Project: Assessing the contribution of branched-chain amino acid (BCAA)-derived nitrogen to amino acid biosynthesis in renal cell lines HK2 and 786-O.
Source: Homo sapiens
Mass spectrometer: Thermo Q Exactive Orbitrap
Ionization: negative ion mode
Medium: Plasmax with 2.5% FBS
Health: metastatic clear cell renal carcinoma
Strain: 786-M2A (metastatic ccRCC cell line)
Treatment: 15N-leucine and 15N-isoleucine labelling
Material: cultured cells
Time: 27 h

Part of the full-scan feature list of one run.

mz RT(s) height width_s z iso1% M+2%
361.974 400 6.1e4 8 - - -
301.931 400 5.8e4 10 - - -
311.902 400 5.6e4 24 - - -
260.786 400 5.5e4 14 - - -
155.947 400 5.5e4 15 - - -
115.040 401 2.0e5 86 - - -
148.863 401 1.4e5 31 - - -
96.977 401 1.3e5 15 - - -
144.869 402 3.9e5 34 - - -
356.915 402 1.8e5 30 - - -
434.892 402 1.5e5 35 - - -
216.964 402 7.8e4 30 - - -
355.918 402 7.7e4 31 - - -
98.963 402 5.5e4 26 - - -
329.922 403 7.5e5 38 - - -
254.938 403 4.8e5 38 - - -
146.866 403 4.2e5 33 - - -
93.019 403 6.0e4 26 - - -
76.970 405 1.2e5 10 - - -
204.825 405 8.1e4 25 - - -
433.896 405 6.2e4 35 - - -
248.054 406 3.5e5 53 - - -
302.928 406 8.0e4 35 - - -
358.912 406 7.4e4 31 - - -
510.875 406 6.2e4 5 - - -
362.007 406 5.4e4 6 - - -
275.935 407 1.8e5 35 - - -
406.902 407 1.8e5 29 1 26 11
96.960 407 1.5e5 6 - - -
278.928 407 7.7e4 28 - - -
202.828 407 6.0e4 15 - - -
212.883 407 5.5e4 23 - - -
258.920 409 8.7e5 35 - - -
259.920 409 1.8e5 30 1 15 -
96.973 409 1.2e5 26 - - -
334.912 409 1.2e5 29 - - -
100.971 409 6.3e4 36 - - -
129.092 410 4.0e5 14 - - -
277.931 410 1.4e5 31 - - -
278.937 410 7.9e4 30 - - -
251.945 412 2.8e5 36 - - -
257.924 412 2.7e5 34 - - -
199.953 412 1.7e5 34 - - -
110.899 412 8.1e4 39 - - -
76.970 414 1.2e5 10 - - -
96.977 414 1.1e5 11 - - -
197.973 414 8.3e4 16 - - -
276.931 415 6.9e5 36 - - -
260.917 415 9.9e4 28 - - -
284.033 415 6.3e4 21 - - -
197.957 416 3.9e5 35 - - -
253.941 416 2.2e5 36 - - -
346.890 416 1.8e5 33 1 16 43
96.966 416 1.0e5 21 - - -
137.024 416 5.7e4 16 - - -
196.065 417 1.6e5 43 - - -
96.960 417 1.4e5 19 - - -
126.903 417 1.1e5 41 - - -
205.052 417 6.0e4 20 - - -
183.082 419 2.1e5 31 - - -
116.035 419 1.6e5 37 - - -
108.902 419 1.4e5 34 - - -
200.951 419 1.2e5 35 - - -
195.976 419 1.1e5 23 - - -
178.054 420 1.1e5 41 - - -
99.970 420 1.0e5 35 - - -
193.978 420 9.7e4 19 - - -
87.972 420 8.6e4 19 - - -
89.969 420 7.7e4 13 - - -
142.972 421 1.6e5 25 - - -
140.976 421 1.4e5 24 - - -
88.004 421 1.3e5 23 - - -
150.889 421 1.1e5 50 - - -
129.893 421 5.8e4 12 - - -
328.925 421 5.7e4 29 - - -
248.979 421 5.6e4 18 - - -
87.009 422 2.5e5 29 - - -
102.019 422 7.4e4 14 - - -
117.019 424 4.0e5 19 - - -
112.023 424 2.5e5 5 - - -
112.985 424 2.5e5 34 - - -
224.040 424 1.2e5 12 - - -
247.060 424 8.0e4 45 - - -
395.153 424 7.2e4 6 - - -
438.984 424 6.4e4 25 - - -
96.922 425 8.5e5 6 - - -
216.043 425 3.3e5 6 1 10 47
101.024 425 3.3e5 17 - - -
156.043 425 3.2e5 16 - - -
232.051 425 2.5e5 11 - - -
256.030 425 2.3e5 9 - - -
234.048 425 2.0e5 11 - - -
158.040 425 1.7e5 7 - - -
318.009 425 1.6e5 26 - - -
371.947 425 1.6e5 13 - - -
487.013 425 1.5e5 5 - - -
131.035 425 1.3e5 34 - - -
369.950 425 1.3e5 11 - - -
76.970 425 1.2e5 6 - - -
204.040 425 9.2e4 6 - - -
168.077 425 9.0e4 5 - - -
347.035 425 7.6e4 7 - - -
319.006 426 7.6e5 25 1 18 36
157.036 426 7.6e5 6 - - -
361.007 426 6.1e5 9 1 16 -
469.002 426 6.1e5 7 1 28 -
392.022 426 4.2e5 6 - - -
89.024 426 4.0e5 6 - - -
390.029 426 3.7e5 6 - - -
282.033 426 3.5e5 26 - - -
254.033 426 3.2e5 10 - - -
345.010 426 3.1e5 11 - - -
245.043 426 3.0e5 33 - - -
269.058 426 2.5e5 6 - - -
313.048 426 2.3e5 6 - - -
360.011 426 1.7e5 7 - - -
468.006 426 1.6e5 6 - - -
238.025 426 1.5e5 19 - - -
429.905 426 1.3e5 10 - - -
377.148 426 1.2e5 6 - - -
142.051 426 1.2e5 26 - - -
145.050 426 1.1e5 29 - - -
376.118 426 1.1e5 6 - - -
431.902 426 9.6e4 6 - - -
546.980 426 9.2e4 7 - - -
393.156 426 8.6e4 12 - - -
240.022 426 8.4e4 10 - - -
193.013 426 8.1e4 14 - - -
269.900 426 8.0e4 6 - - -
365.046 426 7.8e4 5 - - -
136.877 426 7.6e4 9 - - -
270.055 426 7.4e4 4 - - -
114.031 426 7.3e4 6 - - -
348.875 426 6.9e4 6 - - -
427.908 426 6.6e4 5 - - -
119.035 426 5.8e4 34 - - -
273.101 427 5.7e5 11 - - -
212.928 427 5.2e5 7 - - -
244.059 427 4.7e5 13 1 16 -
268.901 427 4.3e5 16 - - -
275.098 427 1.8e5 11 - - -
96.979 427 1.4e5 11 - - -
174.954 427 1.3e5 44 - - -
373.944 427 1.1e5 10 - - -
242.103 427 1.1e5 11 - - -
247.040 427 1.0e5 31 - - -
347.007 427 9.9e4 9 - - -
328.168 427 9.3e4 14 - - -
226.108 427 5.9e4 6 - - -
132.030 427 5.6e4 10 - - -
136.891 428 8.4e5 22 - - -
238.127 428 3.2e5 15 1 25 -
575.111 428 2.8e5 8 1 49 9
108.937 428 8.9e4 31 - - -
346.007 428 8.2e4 6 - - -
284.267 428 6.9e4 24 - - -
397.198 428 5.8e4 10 - - -
100.985 430 4.2e5 6 - - -
179.056 430 4.1e5 18 - - -
287.038 430 3.9e5 10 - - -
162.040 430 2.0e5 11 - - -
87.009 430 1.9e5 40 - - -
111.015 430 1.0e5 13 - - -
163.024 430 1.0e5 11 - - -
202.072 430 6.1e4 11 - - -
112.013 430 5.9e4 15 - - -
130.957 431 7.4e5 10 - - -
121.029 431 6.1e5 16 - - -
132.954 431 3.1e5 9 - - -
329.152 431 2.5e5 13 1 17 35
76.970 431 2.0e5 15 - - -
287.098 431 1.8e5 13 - - -
130.051 431 1.5e5 38 - - -
113.024 431 1.5e5 25 - - -
134.896 431 9.6e4 15 - - -
215.092 431 8.2e4 9 - - -
82.954 431 8.2e4 12 - - -
201.076 431 8.1e4 9 - - -
473.096 431 7.6e4 11 - - -
533.051 431 6.6e4 9 - - -
96.960 431 6.4e4 8 - - -
75.009 431 6.2e4 10 - - -
163.040 431 5.7e4 15 - - -
191.019 431 5.5e4 9 - - -
115.040 432 2.6e5 53 - - -
130.087 432 1.0e5 65 - - -
78.919 432 8.4e4 29 - - -
258.982 432 8.1e4 9 - - -
417.179 432 7.6e4 15 - - -
244.118 432 5.4e4 15 - - -
103.999 434 5.5e5 14 - - -
138.860 434 3.5e5 37 - - -
98.025 434 2.9e5 236 - - -
118.951 434 1.1e5 24 - - -
174.839 434 1.1e5 10 - - -
199.805 434 9.9e4 23 - - -
147.030 434 9.3e4 9 - - -
260.980 434 8.8e4 15 - - -
172.842 434 8.0e4 11 - - -
153.868 434 7.1e4 10 - - -
76.959 434 6.8e4 12 - - -
475.093 434 6.7e4 10 - - -
309.034 434 6.0e4 13 - - -
233.102 434 5.4e4 9 - - -
123.902 435 5.2e5 8 - - -
154.037 435 2.9e5 61 - - -
202.048 435 1.4e5 18 - - -
169.065 435 1.2e5 105 - - -
161.045 435 1.1e5 15 - - -
189.076 435 1.0e5 11 - - -
175.825 435 6.7e4 26 - - -
168.836 436 3.4e5 35 - - -
172.142 436 8.0e4 101 - - -
213.186 436 6.4e4 111 - - -
136.891 437 7.2e5 18 - - -
173.828 437 6.0e5 29 - - -
172.829 437 2.6e5 36 - - -
160.097 437 1.7e5 20 - - -
158.983 437 1.0e5 17 - - -
199.133 437 7.5e4 102 - - -
399.130 437 7.2e4 18 - - -
170.833 439 4.7e5 35 - - -
84.009 439 3.6e5 98 - - -
197.807 439 1.7e5 21 - - -
195.810 439 1.4e5 24 - - -
174.828 439 1.2e5 26 - - -
206.103 439 9.5e4 17 - - -
341.171 439 7.5e4 11 - - -
83.014 439 6.8e4 17 - - -
204.087 439 6.2e4 18 - - -
141.017 440 1.0e5 14 - - -
227.201 440 1.0e5 138 - - -
185.006 440 6.3e4 14 - - -
455.080 440 6.0e4 12 - - -
219.209 440 5.7e4 16 - - -
135.081 443 1.2e5 197 - - -
177.092 443 8.5e4 150 - - -
76.970 444 2.0e5 6 - - -
131.084 444 1.0e5 50 - - -
90.971 445 2.8e5 18 - - -
165.005 446 2.2e5 24 - - -
96.977 446 2.2e5 22 - - -
303.058 446 5.9e4 8 - - -
101.024 448 7.2e5 13 - - -
166.013 448 3.2e5 21 - - -
102.056 448 2.9e5 23 - - -
168.018 448 1.8e5 21 - - -
335.049 449 7.6e5 15 1 10 -
76.970 450 2.3e5 10 - - -
114.936 450 1.5e5 15 - - -
224.979 450 1.3e5 18 - - -
93.019 450 9.8e4 12 - - -
167.013 450 8.4e4 14 - - -
116.928 452 2.5e5 19 - - -
139.026 452 1.0e5 18 - - -
213.783 452 8.5e4 27 - - -
211.786 452 6.5e4 18 - - -
189.002 453 1.4e5 21 - - -
346.879 453 9.8e4 22 - - -
215.781 453 6.5e4 21 - - -
84.009 454 3.9e5 17 - - -
125.900 455 4.6e5 23 - - -
246.897 455 7.6e4 34 - - -
94.993 455 6.8e4 19 - - -
167.015 455 5.3e4 10 - - -
116.928 457 3.2e5 5 - - -
228.995 458 5.5e4 17 - - -
85.029 459 3.1e5 9 - - -
180.926 459 9.2e4 34 - - -
220.048 460 1.6e5 25 1 24 -
174.829 460 8.5e4 17 - - -
89.024 462 2.6e5 11 - - -
127.897 462 2.3e5 24 - - -
93.019 462 1.1e5 22 - - -
165.040 463 6.1e5 133 - - -
116.928 463 3.7e5 8 - - -
95.980 463 3.3e5 45 - - -
94.038 463 1.6e5 208 - - -
112.017 463 6.7e4 5 - - -
115.920 463 5.4e4 23 - - -
121.029 464 7.2e5 6 - - -
130.095 464 6.2e4 106 - - -
259.058 466 1.4e5 24 - - -
85.029 467 3.1e5 8 - - -
262.995 467 3.1e5 33 - - -
76.970 467 2.4e5 10 - - -
371.136 467 8.6e4 14 - - -
239.030 467 5.5e4 23 - - -
134.894 468 4.8e5 15 - - -
260.997 468 3.1e5 36 - - -
203.053 468 2.0e5 23 1 6 -
93.001 468 1.9e5 61 - - -
80.917 468 1.3e5 26 - - -
285.045 468 9.5e4 20 - - -
261.055 468 6.0e4 23 - - -
94.993 468 5.6e4 15 - - -
244.067 469 3.0e5 32 1 8 -
164.038 469 1.2e5 21 - - -
286.890 469 6.9e4 28 - - -
197.077 469 5.3e4 20 - - -
243.046 471 6.8e4 23 - - -
112.017 472 5.9e4 9 - - -
138.019 473 5.7e5 84 - - -
84.009 473 3.9e5 10 - - -
76.970 473 2.5e5 6 - - -
155.071 473 6.4e4 106 - - -
330.999 473 5.3e4 24 - - -
95.976 474 5.7e4 21 - - -
223.028 476 7.4e4 100 - - -
116.928 477 5.1e5 14 - - -
115.040 477 2.2e5 25 - - -
264.160 477 5.8e4 102 - - -
223.798 478 3.6e5 64 - - -
76.970 478 2.4e5 8 - - -
102.056 480 6.6e5 34 - - -
103.999 480 4.1e5 11 - - -
95.980 480 3.5e5 15 - - -
113.061 480 8.8e4 138 - - -
132.923 480 7.1e4 80 - - -
121.066 480 6.1e4 87 - - -
173.081 480 6.0e4 46 - - -
98.967 481 2.5e5 11 - - -
253.092 481 1.5e5 22 - - -
394.971 481 5.6e4 18 - - -
267.025 482 1.5e5 20 - - -
289.069 482 7.5e4 20 - - -
206.046 482 7.0e4 66 - - -
78.919 483 1.3e5 30 - - -
173.093 485 1.8e5 19 - - -
195.905 485 1.6e5 73 - - -
95.980 486 3.5e5 6 - - -
102.064 486 1.7e5 33 - - -
163.061 486 1.2e5 181 - - -
168.050 486 9.3e4 82 - - -
289.007 486 6.5e4 18 - - -
245.114 486 5.9e4 22 - - -
127.897 487 2.9e5 57 - - -
221.800 487 2.6e5 66 - - -
225.795 487 2.2e5 41 - - -
233.924 487 1.6e5 66 - - -
93.019 487 1.3e5 92 - - -
234.921 487 1.1e5 57 - - -
117.928 487 7.5e4 64 - - -
227.793 487 6.1e4 44 - - -
84.009 488 3.5e5 9 - - -
183.015 488 2.0e5 52 - - -
254.882 488 1.7e5 57 - - -
96.977 490 2.7e5 19 - - -
169.050 492 6.0e4 27 - - -
116.959 493 7.9e4 59 - - -
116.928 495 5.2e5 6 - - -
334.896 495 1.8e5 54 - - -
252.884 495 1.7e5 61 - - -
206.949 495 9.4e4 64 - - -
173.957 496 4.5e5 64 1 15 -
228.931 496 3.6e5 60 - - -
310.902 496 1.8e5 60 - - -
400.867 496 1.0e5 52 - - -
116.928 497 6.3e5 15 - - -
95.980 497 3.6e5 27 - - -
146.966 497 3.6e5 54 - - -
174.954 497 2.8e5 56 - - -
85.029 497 2.8e5 18 - - -
313.931 497 2.7e5 59 - - -
188.939 497 1.7e5 64 - - -
184.967 497 1.6e5 79 - - -
292.891 497 9.1e4 50 - - -
332.859 497 7.6e4 60 - - -
273.883 497 5.6e4 50 - - -
129.092 499 6.3e5 47 - - -
135.971 499 1.8e5 199 - - -
135.030 500 7.9e5 5 - - -
288.048 500 7.2e5 5 - - -
136.891 500 7.0e5 6 - - -
111.020 500 6.9e5 5 - - -
128.035 500 6.6e5 5 - - -
146.045 500 5.6e5 5 - - -
209.934 500 5.2e5 5 - - -
124.122 500 3.5e5 38 - - -
119.947 500 2.8e5 5 - - -
275.054 500 2.1e5 19 - - -
268.901 500 2.0e5 5 - - -
138.860 500 1.9e5 5 - - -
211.931 500 1.9e5 5 - - -
80.917 500 1.9e5 23 - - -
364.889 500 1.8e5 5 - - -
112.017 500 1.7e5 5 - - -
78.919 500 1.5e5 6 - - -
118.951 500 1.5e5 6 - - -
157.036 500 1.4e5 6 - - -
201.026 500 1.4e5 8 - - -
168.024 500 1.2e5 5 - - -
265.148 500 1.2e5 55 - - -
212.928 500 1.1e5 9 - - -
270.898 500 9.2e4 5 - - -
346.878 500 8.7e4 5 - - -
289.908 500 8.3e4 5 - - -
366.885 500 7.7e4 9 - - -
115.053 500 6.7e4 5 - - -
176.843 500 5.8e4 9 - - -
